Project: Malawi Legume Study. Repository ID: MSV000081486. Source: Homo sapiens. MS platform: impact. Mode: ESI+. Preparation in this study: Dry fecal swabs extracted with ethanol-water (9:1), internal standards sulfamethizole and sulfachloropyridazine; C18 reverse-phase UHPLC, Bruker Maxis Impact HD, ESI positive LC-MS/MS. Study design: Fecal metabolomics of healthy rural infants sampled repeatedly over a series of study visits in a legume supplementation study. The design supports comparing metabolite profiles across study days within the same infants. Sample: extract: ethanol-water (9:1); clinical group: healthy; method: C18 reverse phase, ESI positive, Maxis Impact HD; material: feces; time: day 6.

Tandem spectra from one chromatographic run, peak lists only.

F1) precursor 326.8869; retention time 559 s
strong (>30%): 90.977 158.965
medium (5-30%): 108.988 124.082 163.067 174.973 184.071 190.023 190.971 225.125 237.123 283.183 287.222 309.168 325.063
weak (<5%): 80.940 86.105 87.045 133.090 137.072 157.023 206.137 207.131 238.118 284.322 325.116 325.175 325.217

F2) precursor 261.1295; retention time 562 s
strong (>30%): 82.949 90.972 91.979 122.985 126.028 148.010 163.087 189.089 200.120 201.117 202.142 203.110 218.054 219.127 219.997 230.018 245.103

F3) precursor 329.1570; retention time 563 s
strong (>30%): 90.977 158.964 329.159
medium (5-30%): 123.038 149.057 190.971 195.968 207.132 262.999 287.992 327.157
weak (<5%): 125.083 148.008 176.931 181.073 191.017 197.087 208.119 244.028 259.103 261.065 263.123 271.150 283.156 290.944

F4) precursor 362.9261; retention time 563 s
strong (>30%): 90.977 158.965 226.953
medium (5-30%): 80.948 82.948 91.980 95.010 104.011 158.890 158.935 184.890 191.017 198.132 212.094 215.018 219.023 219.066 227.965 228.953 229.804 275.172 295.046 337.015 361.146 361.202 361.241 361.271
weak (<5%): 199.151

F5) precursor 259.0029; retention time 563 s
strong (>30%): 90.976
medium (5-30%): 87.977 90.955 91.979 103.993 104.014 138.103 147.016 148.007 169.083 177.115 190.021 190.906 191.007 192.910 197.078 213.010 230.191 257.157 257.201

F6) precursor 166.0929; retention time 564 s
strong (>30%): 124.087
medium (5-30%): 107.060 125.077 148.086 151.013
weak (<5%): 84.046 108.061 126.079 135.095 150.077

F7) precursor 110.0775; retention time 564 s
strong (>30%): 109.077 110.072
medium (5-30%): 109.020

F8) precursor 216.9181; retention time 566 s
strong (>30%): 80.946 90.976
medium (5-30%): 132.065 148.098 159.055 159.093 161.107 163.120 170.119 173.986 174.105

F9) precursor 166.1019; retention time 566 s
strong (>30%): 124.088 166.098
medium (5-30%): 107.059 125.080 148.087
weak (<5%): 81.040 83.061 84.048 85.050 122.085 124.062 129.966 135.088 149.092

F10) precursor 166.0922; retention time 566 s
strong (>30%): 124.087
medium (5-30%): 125.072 148.084
weak (<5%): 84.046 107.087 149.108 151.117 154.859

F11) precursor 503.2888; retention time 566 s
strong (>30%): 503.284
medium (5-30%): 82.947 87.979 90.976 102.074 129.984 163.002 200.956 226.942 239.132 251.124 252.880 269.138 276.944 277.918 303.093 305.224 320.862 334.922 360.655 366.921 399.232 457.267 460.400 460.982 499.351 501.257 501.345

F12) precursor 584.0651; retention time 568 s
strong (>30%): 582.372 584.071
medium (5-30%): 87.044 157.124 158.967 191.021 206.142 213.968 216.092 226.956 235.971 243.953 267.171 276.880 312.028 348.986 365.158 368.957 395.164 399.933 414.975 494.905 517.624 518.788 525.166 553.746 581.322 581.836

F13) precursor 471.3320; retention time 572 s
strong (>30%): 471.331
medium (5-30%): 110.104 138.106 140.070 170.036 179.068 188.111 251.130 263.204 267.026 289.152 295.899 298.254 337.107 353.267 437.285 468.352 469.197 469.243 469.328 469.359
weak (<5%): 86.069 101.070 183.971 267.084 335.161 385.152 464.027

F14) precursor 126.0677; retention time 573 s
strong (>30%): 126.068
medium (5-30%): 83.058 84.059 85.039 124.088

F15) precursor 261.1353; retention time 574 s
strong (>30%): 261.134
medium (5-30%): 90.975 91.977 115.073 126.024 193.023 210.103 220.169 221.150
weak (<5%): 107.966 125.030 158.962 178.118 219.086 228.895

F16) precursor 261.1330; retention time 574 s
strong (>30%): 90.977 114.076 118.119 126.029 150.104 164.073 192.996 195.064 204.108 227.105
medium (5-30%): 88.999 95.073 178.055 205.148 237.896

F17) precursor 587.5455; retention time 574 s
strong (>30%): 587.548
medium (5-30%): 195.973 255.927 368.954 451.211 494.896 530.358 536.870 539.214 584.390 584.430 584.723 585.060 585.424
weak (<5%): 147.008 184.881 206.139 299.003 300.953 328.945 413.263 457.180 458.850 520.255 521.009 584.063 584.331 585.350

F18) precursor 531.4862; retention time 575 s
strong (>30%): 226.950 531.484
medium (5-30%): 80.948 90.975 148.012 158.963 170.034 201.089 252.099 266.909 294.950 368.958 482.944 529.371 529.962
weak (<5%): 87.975 154.026 179.070 183.099 184.888 251.050 271.122 292.124 311.103 352.151 369.187 467.062 494.278

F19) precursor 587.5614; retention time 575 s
strong (>30%): 90.975 117.089 158.962 189.077 189.985 195.969 216.924 226.952 250.037 270.950 285.917 299.024 336.979 368.952 484.978 494.901 495.968 496.904 503.449 545.363 584.098 584.409 584.723 585.349 585.392
medium (5-30%): 80.947 157.119 449.343

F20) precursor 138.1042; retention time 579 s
strong (>30%): 137.110 138.103
weak (<5%): 137.085 138.055

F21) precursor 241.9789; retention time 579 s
strong (>30%): 107.965
medium (5-30%): 89.992 90.969 127.145 133.978 151.984 152.963 172.985 186.106 187.124 201.011 214.979 240.148

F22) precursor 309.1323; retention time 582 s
strong (>30%): 309.131
medium (5-30%): 81.075 87.973 107.962 158.968 172.980 173.016 177.017 184.893 193.987 195.967 212.240 223.100 240.151 241.971 242.858 243.946 253.142 263.962 270.280 291.120 301.862 301.894 307.119 307.155

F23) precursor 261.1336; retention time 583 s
strong (>30%): 90.976
medium (5-30%): 97.062 104.010 126.026 133.092 158.963 161.093 178.084 182.157 184.120 195.966 201.139 202.095 205.136 217.176 233.108

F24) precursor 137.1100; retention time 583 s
strong (>30%): 137.108
medium (5-30%): 109.075

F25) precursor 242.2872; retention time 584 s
strong (>30%): 242.286
medium (5-30%): 85.098 90.979 156.085 184.886 195.985 202.027 212.092 224.118 240.131
weak (<5%): 87.978 107.969 133.088 154.099 161.101 173.987 175.955 198.083

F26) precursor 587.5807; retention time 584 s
strong (>30%): 81.072 148.013 152.963 170.032 193.190 195.973 213.960 226.953 228.114 237.124 261.181 285.994 309.080 313.160 321.991 323.148 354.893 384.196 441.020 452.910 487.896 489.170 494.899 529.125 540.440 540.953 584.418 584.493

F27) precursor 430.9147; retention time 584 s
strong (>30%): 158.967 226.954 429.305
medium (5-30%): 89.058 90.975 123.042 148.005 157.066 184.890 197.033 226.914 229.082 248.052 253.887 256.237 258.002 262.956 263.960 281.911 295.894 297.004 336.971 364.001 421.811 428.243 428.309 429.236 429.367

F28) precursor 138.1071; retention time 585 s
strong (>30%): 138.104
medium (5-30%): 80.931 80.951 95.057 97.085 98.070 121.081

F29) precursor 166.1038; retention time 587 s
strong (>30%): 124.087
medium (5-30%): 84.043 107.060 125.071 125.086
weak (<5%): 81.041 123.090 124.060 125.109 126.065 126.095 127.055 131.042 136.101 148.087

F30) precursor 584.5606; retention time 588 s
strong (>30%): 263.957 399.926 582.371 582.870
medium (5-30%): 101.071 153.966 163.109 169.036 195.973 206.143 221.994 226.946 279.958 298.143 314.168 315.204 317.878 321.912 328.949 331.946 332.955 399.894 494.885 515.321 548.528 559.349 566.560 581.306

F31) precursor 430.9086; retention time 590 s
strong (>30%): 90.977 158.965 226.951 429.289 429.312
medium (5-30%): 90.961 119.003 143.091 149.102 152.964 175.108 218.924 227.990 260.079 263.169 271.154 278.015 293.116 295.905 304.931 327.217 361.096 362.933 428.003 428.315 428.508 429.193 429.241

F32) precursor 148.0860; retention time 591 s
strong (>30%): 123.966
medium (5-30%): 80.948 133.960
weak (<5%): 104.048 124.968 134.960

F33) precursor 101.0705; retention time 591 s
strong (>30%): 101.071
medium (5-30%): 83.085

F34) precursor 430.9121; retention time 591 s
strong (>30%): 90.976 226.952 429.289
medium (5-30%): 137.064 140.974 158.965 161.023 165.092 174.095 197.108 219.014 228.116 230.021 239.206 255.015 265.141 293.996 295.900 304.980 315.970 320.862 346.089 347.160 365.194 373.238 428.301 429.209 429.367

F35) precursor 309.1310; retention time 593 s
strong (>30%): 309.132
medium (5-30%): 87.979 118.060 138.050 163.073 172.010 172.981 174.063 175.057 179.077 181.081 181.953 193.079 195.949 195.975 213.984 222.151 240.969 241.981 248.096 250.966 251.123 263.958 265.147 268.294 270.281 307.088 307.197

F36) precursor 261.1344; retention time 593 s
strong (>30%): 261.133
medium (5-30%): 90.976 93.071 95.086 104.009 107.968 126.031 148.009 164.125 177.076 202.100 203.080 217.086 218.131 219.083 220.820 259.075

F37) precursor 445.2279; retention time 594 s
strong (>30%): 195.972 331.950 443.335
medium (5-30%): 90.974 101.069 101.115 128.950 137.060 148.009 155.108 165.083 166.065 206.980 213.984 222.084 226.970 239.092 249.132 263.951 293.133 298.965 301.008 373.158 375.134 377.223 399.242 442.397 443.227

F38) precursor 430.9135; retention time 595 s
strong (>30%): 90.975 226.953 429.282
medium (5-30%): 143.085 158.962 170.036 190.018 195.956 196.004 197.077 259.006 260.951 269.148 284.820 294.942 303.947 303.986 304.971 357.143 361.241 404.246 428.105 428.242 428.311 429.231 429.382
weak (<5%): 318.954 388.854

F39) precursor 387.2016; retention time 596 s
strong (>30%): 387.202
medium (5-30%): 80.947 97.063 115.075 118.083 148.011 152.014 165.027 169.032 175.107 184.889 190.966 191.020 201.095 216.923 249.935 255.120 283.142 321.126 331.152 341.190 342.192 346.973 352.252 385.180 385.210 385.256 385.296

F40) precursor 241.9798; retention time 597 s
strong (>30%): 85.098 90.975 106.951 107.965 134.072 151.983 173.995 184.981 213.981
medium (5-30%): 91.977 162.109 172.976 195.966 206.197

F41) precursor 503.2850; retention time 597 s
strong (>30%): 503.286
medium (5-30%): 101.067 117.092 122.102 169.039 169.991 188.002 200.942 213.075 226.955 228.956 242.041 298.977 299.113 434.960 442.393 443.364 461.062 501.225 501.327
weak (<5%): 133.067 233.015 254.882 322.945 331.909 400.233 437.988 500.355

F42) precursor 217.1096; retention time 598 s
strong (>30%): 217.107
medium (5-30%): 80.947 90.975
weak (<5%): 82.942 173.993 175.099 191.129

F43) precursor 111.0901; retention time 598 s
strong (>30%): 111.091
medium (5-30%): 96.918 97.011 106.013 109.073

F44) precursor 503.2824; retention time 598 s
strong (>30%): 503.285
medium (5-30%): 83.052 90.977 100.115 123.081 150.105 167.983 168.032 169.081 181.056 184.890 192.114 204.193 211.068 233.028 299.126 334.992 343.166 357.083 368.992 435.203 442.167 445.404 457.290 486.206 501.269 501.315 501.366

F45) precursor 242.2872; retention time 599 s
strong (>30%): 242.283
medium (5-30%): 87.979 107.969 195.973
weak (<5%): 79.052 85.096 90.975 127.118 159.097 175.008 175.037 188.004 196.086

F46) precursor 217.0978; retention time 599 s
strong (>30%): 80.947 90.976
medium (5-30%): 133.064 162.101 173.995 175.095 175.111 177.118 187.113 201.107

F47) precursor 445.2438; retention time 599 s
strong (>30%): 443.332 445.239
medium (5-30%): 80.948 137.104 167.996 175.038 176.078 195.969 223.943 226.769 226.944 251.128 263.958 293.168 295.150 310.098 316.020 331.947 341.206 359.252 399.233 399.922 442.251
weak (<5%): 147.014 226.918 265.081 379.176 443.222

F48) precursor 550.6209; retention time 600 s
strong (>30%): 550.626
medium (5-30%): 226.955 298.350 436.931 548.390
weak (<5%): 87.040 153.016 157.100 163.144 177.107 193.078 195.973 197.076 278.787 283.158 314.172 337.118 343.227 349.158 381.239 386.964 396.417 476.283 483.221 484.928 487.299 505.218 547.413

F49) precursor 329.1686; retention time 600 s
strong (>30%): 90.977 125.023 133.086 137.058 158.965 172.994 175.043 191.022 191.071 197.075 207.130 245.865 268.055 272.178 283.145 285.128 319.816 327.200
medium (5-30%): 85.028 207.109 262.931 286.991

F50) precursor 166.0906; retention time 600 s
strong (>30%): 124.087
medium (5-30%): 84.044 125.080 148.087
weak (<5%): 85.040 137.103 147.092 148.050

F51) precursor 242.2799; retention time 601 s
strong (>30%): 85.101 90.977 95.062 107.968 127.148 152.968 161.100 185.067 195.976 198.185 199.114 202.126 213.137 213.985
